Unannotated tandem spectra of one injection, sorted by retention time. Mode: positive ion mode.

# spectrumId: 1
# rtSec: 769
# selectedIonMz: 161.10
| m/z (Th) | height |
| ----- | ----- |
| 55.06 | 0.06 |
| 55.93 | 0.03 |
| 56.96 | 0.12 |
| 57.93 | 0.06 |
| 72.94 | 0.07 |
| 73.93 | 0.04 |
| 77.04 | 0.21 |
| 79.05 | 0.07 |
| 91.05 | 0.12 |
| 96.96 | 0.04 |
| 115.05 | 0.04 |
| 119.08 | 0.22 |
| 131.08 | 0.19 |
| 133.07 | 0.14 |
| 133.10 | 0.47 |
| 146.08 | 0.32 |
| 161.10 | 1.00 |
| 161.13 | 0.88 |

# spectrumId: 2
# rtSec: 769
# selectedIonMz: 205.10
| m/z (Th) | height |
| ----- | ----- |
| 79.05 | 0.18 |
| 93.08 | 0.10 |
| 107.09 | 0.62 |
| 115.06 | 0.32 |
| 123.08 | 0.89 |
| 129.07 | 0.34 |
| 137.06 | 0.35 |
| 205.07 | 0.43 |
| 205.12 | 1.00 |
| 205.16 | 0.43 |

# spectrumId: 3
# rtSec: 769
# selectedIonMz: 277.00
| m/z (Th) | height |
| ----- | ----- |
| 128.06 | 0.13 |
| 171.14 | 0.11 |
| 179.10 | 0.15 |
| 217.86 | 0.04 |
| 231.13 | 0.13 |
| 277.07 | 0.28 |
| 277.11 | 1.00 |
| 277.14 | 0.07 |
| 277.17 | 0.84 |
| 277.20 | 0.19 |
| 277.23 | 0.14 |

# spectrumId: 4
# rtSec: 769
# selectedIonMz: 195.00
| m/z (Th) | height |
| ----- | ----- |
| 55.05 | 0.18 |
| 67.05 | 0.16 |
| 77.04 | 0.51 |
| 89.06 | 0.10 |
| 95.05 | 0.54 |
| 121.03 | 0.33 |
| 135.11 | 0.26 |
| 136.05 | 0.19 |
| 139.04 | 0.13 |
| 149.05 | 0.27 |
| 149.13 | 0.10 |
| 159.11 | 0.14 |
| 163.07 | 0.63 |
| 167.07 | 1.00 |
| 177.09 | 0.51 |
| 195.10 | 0.85 |
| 195.12 | 0.31 |
| 195.14 | 0.61 |
| 195.17 | 0.31 |

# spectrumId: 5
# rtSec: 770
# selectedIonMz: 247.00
| m/z (Th) | height |
| ----- | ----- |
| 124.09 | 0.22 |
| 158.05 | 0.03 |
| 163.15 | 0.03 |
| 173.10 | 0.11 |
| 229.10 | 0.09 |
| 246.88 | 0.04 |
| 247.02 | 0.06 |
| 247.14 | 1.00 |
| 247.25 | 0.13 |

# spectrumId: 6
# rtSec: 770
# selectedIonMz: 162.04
| m/z (Th) | height |
| ----- | ----- |
| 57.94 | 0.10 |
| 70.06 | 0.21 |
| 72.04 | 0.06 |
| 72.81 | 0.03 |
| 73.03 | 1.00 |
| 88.08 | 0.02 |
| 92.06 | 0.02 |
| 98.96 | 0.02 |
| 116.07 | 0.41 |
| 134.09 | 0.04 |
| 144.07 | 0.12 |
| 146.10 | 0.04 |
| 147.09 | 0.09 |
| 162.08 | 0.41 |
| 162.13 | 0.25 |

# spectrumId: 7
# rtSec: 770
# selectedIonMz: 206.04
| m/z (Th) | height |
| ----- | ----- |
| 73.03 | 0.79 |
| 206.19 | 1.00 |

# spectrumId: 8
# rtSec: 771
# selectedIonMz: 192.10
| m/z (Th) | height |
| ----- | ----- |
| 73.03 | 0.33 |
| 110.07 | 1.00 |
| 192.11 | 0.18 |

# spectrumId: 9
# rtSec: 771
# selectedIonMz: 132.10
| m/z (Th) | height |
| ----- | ----- |
| 55.94 | 0.04 |
| 61.93 | 0.07 |
| 62.93 | 1.00 |
| 71.93 | 0.12 |
| 72.93 | 0.10 |
| 72.94 | 0.15 |
| 73.94 | 0.07 |
| 89.94 | 0.03 |
| 90.90 | 0.55 |
| 103.95 | 0.06 |
| 103.96 | 0.16 |
| 113.96 | 0.06 |
| 131.93 | 0.10 |

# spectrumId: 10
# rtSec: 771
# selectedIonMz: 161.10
| m/z (Th) | height |
| ----- | ----- |
| 51.03 | 0.17 |
| 57.93 | 0.12 |
| 57.94 | 0.12 |
| 77.04 | 0.14 |
| 79.05 | 0.28 |
| 84.96 | 0.15 |
| 91.05 | 0.15 |
| 91.06 | 0.15 |
| 93.07 | 0.08 |
| 105.07 | 0.48 |
| 118.06 | 0.34 |
| 119.09 | 0.70 |
| 119.09 | 0.17 |
| 120.09 | 0.26 |
| 131.09 | 0.54 |
| 133.06 | 0.45 |
| 146.07 | 0.19 |
| 146.09 | 0.14 |
| 161.10 | 1.00 |
| 161.11 | 0.20 |
| 161.13 | 0.75 |

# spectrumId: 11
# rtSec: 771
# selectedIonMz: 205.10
| m/z (Th) | height |
| ----- | ----- |
| 79.06 | 0.26 |
| 105.07 | 0.30 |
| 109.10 | 0.31 |
| 115.05 | 0.43 |
| 121.03 | 0.11 |
| 121.10 | 0.22 |
| 123.09 | 0.27 |
| 147.08 | 0.36 |
| 159.12 | 1.00 |
| 172.12 | 0.52 |
| 205.12 | 0.85 |
| 205.15 | 0.85 |

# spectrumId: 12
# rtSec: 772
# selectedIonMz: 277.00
| m/z (Th) | height |
| ----- | ----- |
| 59.05 | 0.12 |
| 113.06 | 0.22 |
| 179.10 | 0.07 |
| 193.16 | 0.14 |
| 259.10 | 0.33 |
| 261.08 | 0.08 |
| 277.10 | 1.00 |
| 277.12 | 0.56 |
| 277.15 | 0.73 |
| 277.17 | 0.17 |
| 277.18 | 0.64 |
| 277.22 | 0.26 |

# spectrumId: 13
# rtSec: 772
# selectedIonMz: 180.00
| m/z (Th) | height |
| ----- | ----- |
| 68.06 | 0.37 |
| 92.05 | 0.57 |
| 180.11 | 1.00 |

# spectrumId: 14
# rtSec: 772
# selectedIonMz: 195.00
| m/z (Th) | height |
| ----- | ----- |
| 55.05 | 0.17 |
| 57.07 | 0.14 |
| 65.04 | 0.15 |
| 77.03 | 0.08 |
| 79.05 | 0.16 |
| 91.06 | 0.13 |
| 93.03 | 0.09 |
| 95.05 | 0.86 |
| 107.09 | 0.09 |
| 121.03 | 0.62 |
| 123.12 | 0.40 |
| 136.05 | 0.26 |
| 149.06 | 0.41 |
| 159.11 | 0.06 |
| 163.08 | 0.17 |
| 167.06 | 0.17 |
| 167.07 | 1.00 |
| 195.06 | 0.19 |
| 195.08 | 0.19 |
| 195.11 | 0.50 |
| 195.13 | 0.38 |
| 195.14 | 0.19 |

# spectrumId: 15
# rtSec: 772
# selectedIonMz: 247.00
| m/z (Th) | height |
| ----- | ----- |
| 69.07 | 0.01 |
| 124.10 | 0.02 |
| 205.12 | 0.07 |
| 218.90 | 0.02 |
| 247.09 | 0.05 |
| 247.13 | 1.00 |

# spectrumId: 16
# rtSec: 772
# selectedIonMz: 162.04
| m/z (Th) | height |
| ----- | ----- |
| 58.94 | 0.09 |
| 70.07 | 0.12 |
| 72.04 | 0.07 |
| 73.03 | 1.00 |
| 88.08 | 0.08 |
| 115.97 | 0.02 |
| 116.07 | 0.70 |
| 132.08 | 0.04 |
| 144.05 | 0.02 |
| 146.10 | 0.14 |
| 162.06 | 0.07 |
| 162.08 | 0.48 |
| 162.11 | 0.11 |
| 162.13 | 0.17 |

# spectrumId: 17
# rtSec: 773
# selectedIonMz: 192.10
| m/z (Th) | height |
| ----- | ----- |
| 55.93 | 0.11 |
| 72.93 | 0.04 |
| 161.91 | 0.12 |
| 192.14 | 1.00 |

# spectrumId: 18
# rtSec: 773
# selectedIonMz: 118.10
| m/z (Th) | height |
| ----- | ----- |
| 55.93 | 0.25 |
| 56.94 | 0.06 |
| 58.06 | 1.00 |
| 58.94 | 0.02 |
| 59.07 | 0.11 |
| 59.08 | 0.08 |
| 59.93 | 0.12 |
| 61.93 | 0.09 |
| 71.93 | 0.20 |
| 72.94 | 0.64 |
| 76.93 | 0.20 |
| 118.09 | 0.78 |

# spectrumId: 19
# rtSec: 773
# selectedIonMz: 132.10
| m/z (Th) | height |
| ----- | ----- |
| 55.94 | 0.38 |
| 61.93 | 0.38 |
| 62.93 | 1.00 |
| 62.98 | 0.20 |
| 63.92 | 0.15 |
| 71.93 | 0.16 |
| 72.93 | 0.41 |
| 72.94 | 0.32 |
| 73.94 | 0.22 |
| 90.90 | 0.82 |
| 103.95 | 0.13 |
| 103.96 | 0.19 |

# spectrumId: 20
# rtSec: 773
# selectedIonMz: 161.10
| m/z (Th) | height |
| ----- | ----- |
| 57.93 | 0.17 |
| 72.94 | 0.19 |
| 77.04 | 0.10 |
| 77.04 | 0.15 |
| 79.05 | 0.08 |
| 84.96 | 0.23 |
| 91.05 | 0.16 |
| 105.07 | 0.40 |
| 118.04 | 0.46 |
| 119.08 | 0.80 |
| 133.06 | 0.26 |
| 145.07 | 0.27 |
| 146.08 | 0.41 |
| 161.09 | 0.29 |
| 161.11 | 1.00 |
| 161.14 | 0.21 |

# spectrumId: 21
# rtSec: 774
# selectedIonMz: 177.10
| m/z (Th) | height |
| ----- | ----- |
| 57.94 | 0.07 |
| 59.93 | 0.25 |
| 65.04 | 0.11 |
| 72.94 | 0.08 |
| 77.04 | 0.06 |
| 91.05 | 0.44 |
| 94.90 | 0.38 |
| 94.90 | 0.32 |
| 107.09 | 0.19 |
| 115.06 | 0.07 |
| 116.06 | 0.05 |
| 119.09 | 0.52 |
| 129.06 | 0.10 |
| 131.08 | 0.53 |
| 135.12 | 0.05 |
| 135.92 | 1.00 |
| 149.02 | 0.97 |
| 159.08 | 0.17 |

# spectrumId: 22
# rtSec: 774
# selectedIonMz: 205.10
| m/z (Th) | height |
| ----- | ----- |
| 55.05 | 0.12 |
| 77.04 | 0.47 |
| 93.07 | 0.71 |
| 107.09 | 0.08 |
| 115.05 | 0.40 |
| 123.08 | 1.00 |
| 127.05 | 0.37 |
| 131.09 | 0.28 |
| 144.06 | 0.29 |
| 144.10 | 0.59 |
| 149.02 | 1.00 |
| 187.09 | 0.22 |
| 205.08 | 0.23 |
| 205.12 | 0.47 |
| 205.15 | 0.47 |

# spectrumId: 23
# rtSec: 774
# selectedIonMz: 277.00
| m/z (Th) | height |
| ----- | ----- |
| 57.07 | 0.05 |
| 91.05 | 0.02 |
| 231.08 | 0.16 |
| 277.11 | 0.59 |
| 277.18 | 1.00 |

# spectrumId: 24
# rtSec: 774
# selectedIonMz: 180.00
| m/z (Th) | height |
| ----- | ----- |
| 52.95 | 0.11 |
| 67.05 | 0.19 |
| 73.03 | 0.20 |
| 109.06 | 0.25 |
| 180.10 | 0.84 |
| 180.14 | 1.00 |

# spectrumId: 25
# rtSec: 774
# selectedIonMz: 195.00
| m/z (Th) | height |
| ----- | ----- |
| 65.04 | 0.11 |
| 67.05 | 0.05 |
| 71.01 | 0.16 |
| 77.04 | 0.33 |
| 77.04 | 0.06 |
| 79.05 | 0.03 |
| 89.06 | 0.18 |
| 91.05 | 0.06 |
| 95.05 | 0.49 |
| 95.08 | 0.03 |
| 97.06 | 0.10 |
| 109.06 | 0.03 |
| 111.04 | 0.07 |
| 121.03 | 0.21 |
| 121.11 | 0.14 |
| 138.07 | 0.11 |
| 149.06 | 0.16 |
| 152.06 | 0.16 |
| 167.07 | 0.46 |
| 195.07 | 0.18 |
| 195.10 | 1.00 |
| 195.12 | 0.14 |
| 195.14 | 0.55 |

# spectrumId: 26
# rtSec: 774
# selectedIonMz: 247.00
| m/z (Th) | height |
| ----- | ----- |
| 59.05 | 0.01 |
| 93.07 | 0.03 |
| 124.09 | 0.09 |
| 165.09 | 0.03 |
| 186.11 | 0.02 |
| 206.10 | 0.06 |
| 218.90 | 0.09 |
| 229.10 | 0.03 |
| 246.88 | 0.04 |
| 247.04 | 0.04 |
| 247.07 | 0.01 |
| 247.08 | 0.04 |
| 247.10 | 0.06 |
| 247.13 | 1.00 |
| 247.18 | 0.18 |
| 247.25 | 0.34 |

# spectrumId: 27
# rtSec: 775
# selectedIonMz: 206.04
| m/z (Th) | height |
| ----- | ----- |
| 73.03 | 0.24 |
| 160.09 | 0.35 |
| 206.11 | 1.00 |

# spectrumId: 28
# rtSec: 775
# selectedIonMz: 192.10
| m/z (Th) | height |
| ----- | ----- |
| 129.07 | 0.20 |
| 192.11 | 0.50 |
| 192.14 | 1.00 |

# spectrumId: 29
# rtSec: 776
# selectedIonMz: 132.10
| m/z (Th) | height |
| ----- | ----- |
| 55.94 | 0.11 |
| 62.93 | 1.00 |
| 71.93 | 0.08 |
| 72.93 | 0.27 |
| 73.94 | 0.31 |
| 89.94 | 0.05 |
| 90.90 | 0.77 |
| 90.93 | 0.19 |
| 103.95 | 0.47 |
| 131.93 | 0.45 |

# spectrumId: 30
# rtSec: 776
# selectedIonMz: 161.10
| m/z (Th) | height |
| ----- | ----- |
| 55.93 | 0.12 |
| 56.97 | 0.18 |
| 57.94 | 0.31 |
| 65.04 | 0.10 |
| 72.94 | 0.14 |
| 74.93 | 0.11 |
| 77.04 | 0.21 |
| 81.07 | 0.15 |
| 91.06 | 0.08 |
| 103.05 | 0.04 |
| 105.07 | 0.04 |
| 105.08 | 0.17 |
| 115.05 | 0.04 |
| 117.08 | 0.31 |
| 119.08 | 0.35 |
| 126.97 | 0.05 |
| 133.07 | 0.33 |
| 146.08 | 0.74 |
| 146.09 | 0.10 |
| 161.06 | 0.10 |
| 161.10 | 1.00 |
| 161.13 | 0.67 |

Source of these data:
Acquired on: ABI Sciex 5600 TripleTOF
Preparation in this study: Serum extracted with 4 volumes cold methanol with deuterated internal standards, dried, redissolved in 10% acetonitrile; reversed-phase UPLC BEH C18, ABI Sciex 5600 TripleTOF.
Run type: standard
Run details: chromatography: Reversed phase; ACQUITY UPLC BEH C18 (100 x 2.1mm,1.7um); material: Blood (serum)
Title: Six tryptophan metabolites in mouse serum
